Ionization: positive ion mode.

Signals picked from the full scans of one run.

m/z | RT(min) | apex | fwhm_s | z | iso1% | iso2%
140.994 | 10.62 | 1.7e1 | 7 | - | - | -
577.235 | 10.64 | 3.3e1 | 10 | - | - | -
115.969 | 10.64 | 2.3e1 | 11 | - | - | -
130.017 | 10.64 | 1.2e1 | 5 | - | - | -
730.236 | 10.65 | 7.2e1 | 4 | 1 | 68 | -
269.167 | 10.65 | 1.3e1 | 4 | - | - | -
595.239 | 10.65 | 3.7e1 | 6 | - | - | -
617.212 | 10.65 | 2.6e1 | 5 | - | - | -
412.186 | 10.66 | 1.9e1 | 4 | - | - | -
243.202 | 10.66 | 1.6e1 | 5 | - | - | -
458.232 | 10.66 | 1.3e1 | 8 | - | - | -
336.254 | 10.67 | 2.7e1 | 4 | - | - | -
520.290 | 10.68 | 5.2e1 | 4 | - | - | -
139.990 | 10.68 | 3.7e1 | 37 | - | - | -
158.964 | 10.69 | 7.0e1 | 3 | - | - | -
117.964 | 10.70 | 1.2e1 | 10 | - | - | -
115.973 | 10.75 | 1.8e1 | 5 | - | - | -
154.995 | 10.75 | 1.5e1 | 6 | - | - | -
492.240 | 10.76 | 3.6e1 | 5 | - | - | -
100.514 | 10.76 | 2.7e1 | 14 | - | - | -
141.990 | 10.76 | 1.3e1 | 3 | - | - | -
540.267 | 10.78 | 2.3e1 | 6 | - | - | -
111.525 | 10.80 | 2.6e1 | 12 | - | - | -
110.023 | 10.81 | 2.9e1 | 8 | - | - | -
113.020 | 10.81 | 1.1e1 | 10 | - | - | -
494.305 | 10.82 | 1.6e1 | 6 | - | - | -
117.967 | 10.82 | 1.1e1 | 2 | - | - | -
141.964 | 10.82 | 4.6e1 | 13 | - | - | -
158.005 | 10.82 | 3.0e1 | 3 | - | - | -
112.020 | 10.83 | 7.4e1 | 63 | - | - | -
159.965 | 10.85 | 1.1e1 | 3 | - | - | -
128.953 | 10.86 | 2.5e1 | 3 | - | - | -
143.963 | 10.86 | 2.3e1 | 19 | - | - | -
115.967 | 10.88 | 2.1e1 | 5 | - | - | -
140.999 | 10.88 | 1.7e1 | 9 | - | - | -
112.524 | 10.90 | 1.4e1 | 9 | - | - | -
154.989 | 10.91 | 1.9e1 | 5 | - | - | -
169.983 | 10.93 | 1.5e1 | 5 | - | - | -
130.012 | 10.94 | 1.2e1 | 3 | - | - | -
139.993 | 10.96 | 3.0e1 | 7 | - | - | -
110.020 | 10.96 | 2.4e1 | 5 | - | - | -
348.124 | 10.96 | 1.8e1 | 6 | - | - | -
113.020 | 10.96 | 1.4e1 | 5 | - | - | -
186.959 | 10.98 | 3.0e1 | 25 | - | - | -
157.998 | 10.99 | 1.9e1 | 3 | - | - | -
494.298 | 10.99 | 1.7e1 | 3 | - | - | -
259.199 | 10.99 | 1.7e1 | 3 | - | - | -
577.239 | 11.00 | 3.0e1 | 9 | - | - | -
128.955 | 11.01 | 3.0e1 | 16 | - | - | -
595.244 | 11.01 | 1.5e1 | 3 | - | - | -
130.972 | 11.04 | 2.3e1 | 7 | - | - | -
115.972 | 11.04 | 2.0e1 | 6 | - | - | -
169.977 | 11.04 | 1.2e1 | 11 | - | - | -
144.984 | 11.04 | 1.3e1 | 5 | - | - | -
701.317 | 11.06 | 2.8e1 | 7 | 1 | 36 | -
110.021 | 11.06 | 2.8e1 | 20 | - | - | -
141.961 | 11.10 | 3.9e1 | 9 | - | - | -
130.968 | 11.11 | 2.5e1 | 14 | - | - | -
281.077 | 11.12 | 1.2e1 | 5 | - | - | -
111.524 | 11.13 | 1.9e1 | 4 | - | - | -
169.974 | 11.13 | 1.2e1 | 6 | - | - | -
461.162 | 11.14 | 1.9e1 | 5 | - | - | -
469.206 | 11.15 | 5.8e1 | 9 | - | - | -
701.303 | 11.15 | 2.9e1 | 6 | - | - | -
300.966 | 11.15 | 2.3e1 | 3 | - | - | -
307.179 | 11.15 | 2.0e1 | 7 | - | - | -
982.450 | 11.16 | 6.1e1 | 3 | - | - | -
1009.417 | 11.17 | 4.7e1 | 7 | - | - | -
558.129 | 11.17 | 4.4e1 | 13 | - | - | -
528.204 | 11.17 | 4.1e1 | 10 | - | - | -
561.134 | 11.17 | 3.4e1 | 8 | - | - | -
469.103 | 11.17 | 2.6e1 | 6 | - | - | -
469.198 | 11.18 | 6.5e1 | 3 | - | - | -
158.960 | 11.18 | 5.9e1 | 5 | - | - | -
559.136 | 11.18 | 4.1e1 | 6 | - | - | -
488.222 | 11.19 | 4.1e1 | 9 | - | - | -
113.021 | 11.19 | 1.4e1 | 8 | - | - | -
158.004 | 11.20 | 2.8e1 | 4 | - | - | -
563.124 | 11.20 | 1.4e1 | 7 | - | - | -
955.493 | 11.20 | 1.3e1 | 4 | - | - | -
524.500 | 11.22 | 1.2e1 | 3 | - | - | -
335.139 | 11.22 | 1.2e1 | 4 | - | - | -
469.208 | 11.23 | 3.6e1 | 3 | - | - | -
240.094 | 11.24 | 2.8e1 | 4 | - | - | -
289.616 | 11.24 | 1.1e1 | 4 | - | - | -
523.310 | 11.25 | 4.8e1 | 5 | - | - | -
637.151 | 11.25 | 3.4e1 | 5 | - | - | -
291.192 | 11.25 | 1.8e1 | 5 | - | - | -
481.249 | 11.25 | 1.3e1 | 4 | - | - | -
596.261 | 11.26 | 3.2e1 | 3 | - | - | -
115.971 | 11.26 | 2.0e1 | 11 | - | - | -
112.521 | 11.26 | 1.3e1 | 16 | - | - | -
633.149 | 11.26 | 5.9e1 | 4 | 1 | 34 | -
620.214 | 11.26 | 1.4e1 | 4 | - | - | -
543.285 | 11.27 | 3.9e1 | 7 | - | - | -
548.265 | 11.27 | 2.3e1 | 4 | - | - | -
263.226 | 11.27 | 1.4e1 | 3 | - | - | -
502.308 | 11.27 | 1.4e1 | 8 | - | - | -
1056.504 | 11.28 | 2.3e1 | 4 | - | - | -
130.012 | 11.28 | 1.6e1 | 6 | - | - | -
184.074 | 11.28 | 1.5e1 | 5 | - | - | -
1057.472 | 11.28 | 1.5e1 | 4 | - | - | -
139.993 | 11.29 | 2.6e1 | 11 | - | - | -
1039.587 | 11.29 | 1.7e1 | 5 | - | - | -
569.214 | 11.29 | 1.6e1 | 4 | - | - | -
574.214 | 11.31 | 2.0e1 | 4 | - | - | -
635.154 | 11.31 | 6.5e1 | 11 | - | - | -
601.221 | 11.32 | 5.5e1 | 11 | 1 | 39 | -
128.956 | 11.32 | 2.4e1 | 9 | - | - | -
336.254 | 11.32 | 1.4e1 | 4 | - | - | -
286.115 | 11.32 | 1.3e1 | 3 | - | - | -
1151.386 | 11.32 | 1.2e1 | 4 | - | - | -
632.153 | 11.33 | 3.6e1 | 6 | - | - | -
158.003 | 11.33 | 2.6e1 | 7 | - | - | -
603.204 | 11.33 | 2.4e1 | 6 | - | - | -
532.310 | 11.34 | 4.9e1 | 4 | - | - | -
633.158 | 11.35 | 6.5e1 | 5 | - | - | -
561.233 | 11.35 | 5.4e1 | 5 | - | - | -
482.295 | 11.35 | 3.6e1 | 4 | - | - | -
279.229 | 11.35 | 1.7e1 | 4 | - | - | -
775.374 | 11.36 | 1.6e1 | 7 | - | - | -
112.020 | 11.36 | 7.4e1 | 31 | - | - | -
538.269 | 11.36 | 6.1e1 | 10 | - | - | -
617.189 | 11.36 | 1.5e1 | 5 | - | - | -
261.210 | 11.37 | 5.7e1 | 10 | - | - | -
141.965 | 11.37 | 4.0e1 | 9 | - | - | -
581.241 | 11.37 | 3.5e1 | 12 | - | - | -
111.525 | 11.38 | 2.7e1 | 17 | - | - | -
165.989 | 11.38 | 1.3e1 | 6 | - | - | -
701.332 | 11.39 | 2.4e1 | 5 | - | - | -
141.960 | 11.41 | 3.5e1 | 4 | - | - | -
482.287 | 11.42 | 4.0e1 | 6 | - | - | -
546.323 | 11.42 | 3.1e1 | 3 | - | - | -
527.199 | 11.42 | 6.5e1 | 4 | - | - | -
560.346 | 11.42 | 3.5e1 | 3 | - | - | -
110.024 | 11.42 | 2.6e1 | 6 | - | - | -
1028.442 | 11.42 | 1.4e1 | 4 | - | - | -
467.086 | 11.42 | 1.3e1 | 4 | - | - | -
275.188 | 11.43 | 3.1e1 | 3 | - | - | -
338.263 | 11.43 | 1.4e1 | 4 | - | - | -
506.227 | 11.44 | 1.7e1 | 5 | - | - | -
489.231 | 11.45 | 5.0e1 | 4 | - | - | -
293.201 | 11.45 | 1.8e1 | 4 | - | - | -
471.117 | 11.46 | 3.1e1 | 4 | - | - | -
392.166 | 11.46 | 1.8e1 | 5 | - | - | -
558.135 | 11.47 | 3.6e1 | 4 | - | - | -
460.254 | 11.47 | 5.8e1 | 6 | - | - | -
186.957 | 11.47 | 2.8e1 | 7 | - | - | -
158.000 | 11.47 | 2.0e1 | 5 | - | - | -
523.529 | 11.47 | 1.2e1 | 5 | - | - | -
982.459 | 11.48 | 4.8e1 | 7 | - | - | -
984.468 | 11.48 | 3.9e1 | 8 | - | - | -
259.198 | 11.48 | 3.5e1 | 5 | - | - | -
997.530 | 11.48 | 2.2e1 | 4 | - | - | -
1009.413 | 11.48 | 2.0e1 | 7 | - | - | -
473.118 | 11.48 | 1.7e1 | 3 | - | - | -
508.246 | 11.49 | 3.6e1 | 7 | - | - | -
1011.441 | 11.49 | 2.7e1 | 6 | - | - | -
366.352 | 11.49 | 1.9e1 | 6 | - | - | -
500.241 | 11.50 | 3.6e1 | 6 | - | - | -
983.446 | 11.50 | 2.7e1 | 6 | - | - | -
112.520 | 11.50 | 1.3e1 | 5 | - | - | -
480.271 | 11.51 | 6.9e1 | 4 | - | - | -
505.227 | 11.51 | 4.9e1 | 5 | - | - | -
288.615 | 11.51 | 2.7e1 | 5 | - | - | -
635.146 | 11.51 | 1.9e1 | 5 | - | - | -
529.211 | 11.53 | 6.8e1 | 10 | - | - | -
505.221 | 11.53 | 6.1e1 | 11 | - | - | -
412.187 | 11.53 | 5.0e1 | 2 | - | - | -
470.205 | 11.53 | 4.0e1 | 4 | - | - | -
1024.489 | 11.53 | 2.8e1 | 5 | - | - | -
619.203 | 11.53 | 2.4e1 | 5 | - | - | -
1026.502 | 11.53 | 2.2e1 | 5 | - | - | -
633.156 | 11.53 | 2.0e1 | 5 | - | - | -
541.722 | 11.53 | 1.3e1 | 3 | - | - | -
247.050 | 11.53 | 1.2e1 | 3 | - | - | -
529.224 | 11.53 | 6.1e1 | 4 | - | - | -
1056.535 | 11.53 | 5.2e1 | 4 | - | - | -
472.214 | 11.53 | 1.2e1 | 3 | - | - | -
489.223 | 11.54 | 6.8e1 | 8 | - | - | -
1057.555 | 11.54 | 3.0e1 | 5 | - | - | -
540.241 | 11.54 | 2.1e1 | 5 | - | - | -
562.155 | 11.54 | 1.7e1 | 7 | - | - | -
524.715 | 11.54 | 1.6e1 | 4 | - | - | -
561.345 | 11.55 | 2.7e1 | 6 | - | - | -
571.209 | 11.55 | 2.4e1 | 5 | - | - | -
287.110 | 11.55 | 1.4e1 | 5 | - | - | -
1074.404 | 11.55 | 1.3e1 | 4 | - | - | -
454.232 | 11.55 | 1.1e1 | 4 | - | - | -
542.272 | 11.56 | 7.5e1 | 5 | - | - | -
452.210 | 11.56 | 5.6e1 | 4 | 1 | 34 | -
539.264 | 11.56 | 5.6e1 | 7 | - | - | -
543.251 | 11.56 | 4.2e1 | 6 | - | - | -
511.214 | 11.56 | 3.7e1 | 5 | - | - | -
553.240 | 11.56 | 3.0e1 | 7 | - | - | -
158.005 | 11.56 | 2.1e1 | 10 | - | - | -
309.198 | 11.57 | 3.0e1 | 3 | - | - | -
545.758 | 11.57 | 1.8e1 | 7 | - | - | -
269.158 | 11.57 | 1.5e1 | 4 | - | - | -
497.279 | 11.58 | 4.5e1 | 8 | - | - | -
